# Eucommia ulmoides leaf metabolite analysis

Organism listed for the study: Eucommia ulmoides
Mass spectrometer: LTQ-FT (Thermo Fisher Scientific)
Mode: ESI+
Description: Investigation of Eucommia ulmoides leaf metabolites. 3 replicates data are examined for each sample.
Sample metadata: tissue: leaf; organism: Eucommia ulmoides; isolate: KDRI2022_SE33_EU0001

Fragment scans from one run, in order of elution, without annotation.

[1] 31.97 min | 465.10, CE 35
#m/z,INTENSITY [%]
303.09,100

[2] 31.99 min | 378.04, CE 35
#m/z,INTENSITY [%]
309.98,100

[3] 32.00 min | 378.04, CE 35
#m/z,INTENSITY [%]
310.01,100

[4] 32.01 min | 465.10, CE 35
#m/z,INTENSITY [%]
303.09,100

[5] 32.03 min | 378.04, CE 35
#m/z,INTENSITY [%]
310.00,100

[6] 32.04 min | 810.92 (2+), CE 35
#m/z,INTENSITY [%]
736.60,100
680.06,51
788.15,18
1164.51,18
722.62,15
666.05,13
1165.58,11
737.47,10
1221.60,8
1065.51,8
793.18,8
801.68,6
680.99,6
1222.60,5
788.90,4
727.70,4
994.39,3
1066.55,3

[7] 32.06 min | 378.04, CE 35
#m/z,INTENSITY [%]
309.95,100

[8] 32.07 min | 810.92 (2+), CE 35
#m/z,INTENSITY [%]
736.59,100
680.05,58
788.13,21
1164.53,17
722.70,16
666.08,15
1165.60,12
737.46,10
793.24,9
1065.54,8
1221.57,7
681.05,5
1222.58,5
727.69,5
1066.51,5
801.69,4
994.49,3
1166.69,3

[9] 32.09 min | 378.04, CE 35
#m/z,INTENSITY [%]
309.95,100

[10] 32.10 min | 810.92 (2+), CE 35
#m/z,INTENSITY [%]
736.55,100
679.82,28
680.45,25
788.11,19
1164.51,18
1165.53,10
665.89,10
1065.47,8
793.22,8
722.40,7
1221.54,7
723.03,7
737.46,7
727.69,6
666.59,5
994.42,4
1222.57,4
1066.51,3
801.59,3

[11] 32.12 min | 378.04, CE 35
#m/z,INTENSITY [%]
309.99,100

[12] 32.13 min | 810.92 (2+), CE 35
#m/z,INTENSITY [%]
736.57,100
679.85,33
680.54,23
788.10,19
1164.53,18
722.60,16
665.87,10
1165.56,10
1065.48,8
793.24,8
1221.59,7
737.46,7
666.50,6
727.68,5
994.45,4
1222.60,4
1066.53,4

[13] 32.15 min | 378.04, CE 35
#m/z,INTENSITY [%]
309.98,100

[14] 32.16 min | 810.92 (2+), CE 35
#m/z,INTENSITY [%]
736.59,100
680.06,52
788.12,18
1164.51,16
722.65,13
666.06,13
1165.57,9
1065.48,7
1221.58,7
793.27,7
737.48,6
681.02,5
727.69,5
1222.60,4
994.46,4
1066.56,4
801.60,3
728.44,3

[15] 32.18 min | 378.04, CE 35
#m/z,INTENSITY [%]
309.98,100

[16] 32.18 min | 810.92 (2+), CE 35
#m/z,INTENSITY [%]
736.59,100
679.87,35
680.49,23
788.18,20
1164.53,17
722.62,16
666.07,14
1165.55,10
793.18,8
1065.47,8
1221.57,8
737.46,7
727.82,5
1222.61,4
1066.50,4
994.47,4
801.68,4

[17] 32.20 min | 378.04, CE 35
#m/z,INTENSITY [%]
309.95,100

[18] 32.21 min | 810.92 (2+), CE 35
#m/z,INTENSITY [%]
736.36,100
736.99,76
679.80,50
680.48,40
788.12,31
1164.52,28
722.33,13
1165.54,13
1221.59,12
723.03,12
793.55,12
1065.53,12
665.83,11
666.48,11
727.77,8
994.46,7
1222.58,7
1066.53,6
792.81,5
308.16,4
789.00,3
671.19,3

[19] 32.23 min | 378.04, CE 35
#m/z,INTENSITY [%]
309.97,100

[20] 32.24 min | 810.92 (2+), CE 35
#m/z,INTENSITY [%]
736.59,100
679.82,35
680.52,23
1164.48,18
787.89,11
788.51,10
1165.55,9
665.87,9
1065.46,8
793.17,8
722.37,8
737.48,8
1221.57,8
723.05,7
666.59,7
727.69,6
994.43,5
1222.60,4
1066.47,4
801.73,3
793.92,3

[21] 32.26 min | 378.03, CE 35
#m/z,INTENSITY [%]
309.95,100

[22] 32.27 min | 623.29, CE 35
#m/z,INTENSITY [%]
417.47,100
483.25,91
411.23,90
466.24,85
338.23,38
605.29,26
591.26,20
379.22,19
415.21,18
258.18,18
579.33,17
275.21,12
393.62,8
384.60,8
461.33,7
408.68,7
418.33,7
593.31,6
552.90,6
412.32,5
606.61,5
572.83,5

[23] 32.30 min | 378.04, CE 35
#m/z,INTENSITY [%]
309.95,100

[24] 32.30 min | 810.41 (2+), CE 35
#m/z,INTENSITY [%]
736.56,100
679.81,32
680.47,25
788.15,19
1164.53,17
722.63,14
665.89,10
1165.58,9
1221.56,9
1065.54,8
793.66,8
666.50,7
737.46,7
728.13,5
994.43,4
1222.59,4
792.66,4
1066.54,3
801.67,3

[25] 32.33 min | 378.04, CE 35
#m/z,INTENSITY [%]
309.99,100

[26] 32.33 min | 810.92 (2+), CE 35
#m/z,INTENSITY [%]
736.58,100
679.84,33
680.51,21
788.14,19
1164.52,16
722.61,14
1165.57,11
1065.49,9
665.83,8
737.46,8
793.58,8
1221.55,8
666.51,6
1222.56,5
727.69,5
792.67,4
1066.50,4
801.61,4
994.42,3

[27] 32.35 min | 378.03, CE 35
#m/z,INTENSITY [%]
309.98,100

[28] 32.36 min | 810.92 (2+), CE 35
#m/z,INTENSITY [%]
736.36,100
737.00,76
679.87,53
680.50,36
788.13,30
1164.56,29
1165.54,15
722.42,15
665.89,13
793.15,13
1065.49,12
666.52,11
1221.55,11
723.04,9
1222.60,7
727.68,7
994.45,7
1066.49,6
793.99,5
308.21,4
802.13,3
456.20,3

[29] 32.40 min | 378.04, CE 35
#m/z,INTENSITY [%]
309.95,100

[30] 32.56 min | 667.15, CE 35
#m/z,INTENSITY [%]
287.11,100
535.07,86
517.12,9
623.24,8
329.12,6
649.17,6
415.17,5

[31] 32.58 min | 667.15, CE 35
#m/z,INTENSITY [%]
287.11,100
534.95,82
517.14,7
329.12,5
623.29,5
415.20,4
649.25,4

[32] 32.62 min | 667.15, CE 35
#m/z,INTENSITY [%]
287.10,100
534.95,86
415.21,12
649.22,10
623.17,9
517.07,8
510.23,7
329.16,6
527.22,5
419.17,4

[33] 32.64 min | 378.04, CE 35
#m/z,INTENSITY [%]
310.01,100

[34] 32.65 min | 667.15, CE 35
#m/z,INTENSITY [%]
623.19,100
415.22,89
287.15,75
649.17,69
510.15,56
527.18,48
535.05,44
492.17,28
275.12,24
258.13,22
382.13,16
509.21,16
364.22,13
483.19,12
329.17,11
505.17,11
635.18,10
230.15,8
419.21,7
517.20,6
466.25,5
401.17,5

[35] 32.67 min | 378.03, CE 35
#m/z,INTENSITY [%]
309.95,100

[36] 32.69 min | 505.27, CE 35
#m/z,INTENSITY [%]
211.19,100
372.99,46
175.19,8
193.27,5
487.19,4

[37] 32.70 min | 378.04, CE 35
#m/z,INTENSITY [%]
309.95,100

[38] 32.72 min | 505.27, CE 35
#m/z,INTENSITY [%]
211.22,100
373.09,50
359.26,13
487.35,11
175.19,7
461.29,6
343.04,4
372.45,4
193.29,4
459.19,3

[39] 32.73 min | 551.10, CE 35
#m/z,INTENSITY [%]
303.11,100
533.07,3

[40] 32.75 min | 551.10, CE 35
#m/z,INTENSITY [%]
303.06,100

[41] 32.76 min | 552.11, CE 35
#m/z,INTENSITY [%]
304.12,100
303.13,62
534.09,6
346.12,3

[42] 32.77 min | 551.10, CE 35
#m/z,INTENSITY [%]
303.10,100
533.16,3

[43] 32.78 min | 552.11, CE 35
#m/z,INTENSITY [%]
304.10,100
303.10,60
534.11,5

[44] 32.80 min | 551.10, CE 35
#m/z,INTENSITY [%]
303.11,100

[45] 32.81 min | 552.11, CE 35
#m/z,INTENSITY [%]
304.07,100
303.10,63
534.07,5

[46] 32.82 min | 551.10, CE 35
#m/z,INTENSITY [%]
303.08,100

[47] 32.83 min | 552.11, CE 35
#m/z,INTENSITY [%]
304.06,100
303.09,64
534.14,5

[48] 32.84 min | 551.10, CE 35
#m/z,INTENSITY [%]
303.08,100

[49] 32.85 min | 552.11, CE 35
#m/z,INTENSITY [%]
304.07,100
303.11,61
534.14,5

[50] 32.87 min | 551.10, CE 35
#m/z,INTENSITY [%]
303.09,100

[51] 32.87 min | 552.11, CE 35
#m/z,INTENSITY [%]
304.09,100
303.09,61
534.07,5
346.18,3

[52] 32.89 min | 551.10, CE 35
#m/z,INTENSITY [%]
303.09,100

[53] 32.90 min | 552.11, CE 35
#m/z,INTENSITY [%]
304.11,100
303.15,69
534.16,6
346.17,3

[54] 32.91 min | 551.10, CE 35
#m/z,INTENSITY [%]
303.07,100

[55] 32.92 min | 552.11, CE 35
#m/z,INTENSITY [%]
304.12,100
303.15,69
534.09,5

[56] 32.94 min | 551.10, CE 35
#m/z,INTENSITY [%]
303.08,100

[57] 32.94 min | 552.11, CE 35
#m/z,INTENSITY [%]
304.07,100
303.08,60
534.12,5
346.18,3

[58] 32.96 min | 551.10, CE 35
#m/z,INTENSITY [%]
303.06,100

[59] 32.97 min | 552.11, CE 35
#m/z,INTENSITY [%]
304.13,100
303.15,67
534.07,6

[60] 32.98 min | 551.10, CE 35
#m/z,INTENSITY [%]
303.06,100

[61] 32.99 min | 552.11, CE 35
#m/z,INTENSITY [%]
304.12,100
303.15,68
534.12,5
346.11,3

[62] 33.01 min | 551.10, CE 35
#m/z,INTENSITY [%]
303.08,100
533.05,3

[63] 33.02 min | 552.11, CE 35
#m/z,INTENSITY [%]
304.10,100
303.09,64
534.14,5
346.10,3
